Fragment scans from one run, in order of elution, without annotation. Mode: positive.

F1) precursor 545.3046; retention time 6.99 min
133.0858 278
142.9397 192
161.1032 172
221.1384 218
239.1451 245
265.1631 165
271.2598 417
283.1715 192
284.1822 245
318.2461 179
353.2391 165
441.3134 245
465.3812 999
466.3846 417
475.2762 205
542.2968 165
542.5034 238
543.3245 205

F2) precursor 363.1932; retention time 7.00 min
105.0312 145
116.9930 123
152.0602 162
153.0719 173
163.0738 486
164.0793 279
165.0788 140
201.1471 491
232.0684 117
234.2268 167
249.0691 117
251.0474 999
252.0503 190
253.0445 123
315.1669 167
325.2105 123
327.2553 363
361.1837 123

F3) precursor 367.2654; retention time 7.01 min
105.0331 43
130.9991 43
142.9374 43
170.9912 43
203.1804 41
238.1317 45
243.0954 41
245.1034 41
259.2366 41
285.1342 75
291.1558 59
303.1431 100
306.1416 49
321.1524 75
323.2526 51
344.1639 67
365.1353 999
365.2661 149

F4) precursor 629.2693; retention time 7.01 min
107.0405 488
131.0856 999
149.1041 511
156.0934 488
157.1010 488
161.1008 558
163.0735 813
165.0819 836
193.0400 697
223.1248 836
275.0371 534
277.2176 534
283.1092 511
399.2135 534
415.2030 558
455.3823 674
513.3699 534
622.9570 488

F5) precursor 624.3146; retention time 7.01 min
105.0325 602
106.0411 59
116.0788 50
160.0804 50
163.0755 999
164.0808 52
212.1272 50
221.1167 252
225.0623 50
233.0721 50
285.0109 50
311.2484 52
337.1135 76
369.1288 168
370.1359 63
378.7805 55
487.3581 84
621.4337 86

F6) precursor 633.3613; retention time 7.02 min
133.0859 366
141.1153 238
142.9366 343
177.1111 227
195.0619 302
221.1345 198
239.0878 581
241.1023 256
337.1017 261
381.4511 180
509.3457 290
513.3740 999
514.3799 302
515.3830 209
529.3738 209
622.9464 186
630.2443 465
631.4442 290

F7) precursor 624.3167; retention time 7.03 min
105.0328 331
106.0350 72
109.0679 92
116.0788 69
142.0782 69
163.0757 999
164.0776 187
221.1153 233
222.1207 131
233.0683 115
243.1433 85
311.2563 164
337.1033 206
369.1312 75
370.1400 72
427.1839 138
429.3767 72
455.3762 88

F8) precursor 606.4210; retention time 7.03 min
89.0562 74
105.0326 189
133.0856 98
163.0754 135
191.1085 74
222.1370 74
327.2003 108
365.1344 91
398.1958 74
509.4010 486
510.4016 152
526.4306 999
527.4356 307
528.4374 88
531.3911 472
573.3297 78
600.9227 91
601.4188 78

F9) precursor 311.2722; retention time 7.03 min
125.0939 999
181.1922 863
205.2060 908
210.1194 954
211.1987 908
264.8655 863
309.2077 999

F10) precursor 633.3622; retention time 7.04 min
133.0903 457
142.9397 553
177.1101 298
199.1227 425
239.0842 330
265.1023 393
287.1442 298
421.2854 330
441.3176 383
513.3788 999
514.3820 786
529.3716 361
553.3654 298
554.4504 308
622.9432 425
630.2399 404
631.4207 500
631.4515 521

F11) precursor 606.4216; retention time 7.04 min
177.1091 166
237.1630 89
271.2582 143
285.2773 108
295.6870 116
308.7244 89
311.2624 155
315.2839 89
359.1714 93
364.2344 97
509.4020 256
526.4308 999
527.4317 244
528.4433 101
531.3878 283
558.4015 101
600.9109 201
601.4346 143

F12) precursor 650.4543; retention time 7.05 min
133.0825 109
218.0958 67
257.1822 79
311.2539 137
337.1029 203
363.2902 79
365.1350 525
366.1354 106
395.3640 67
499.0497 67
553.4376 383
555.4269 100
570.4558 999
570.5836 67
571.4614 270
572.4706 146
575.4164 125
602.9093 73

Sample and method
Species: Homo sapiens
Mass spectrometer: maXis
Study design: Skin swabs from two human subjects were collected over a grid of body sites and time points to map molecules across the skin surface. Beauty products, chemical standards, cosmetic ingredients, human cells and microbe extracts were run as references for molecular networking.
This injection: material: skin swab
Data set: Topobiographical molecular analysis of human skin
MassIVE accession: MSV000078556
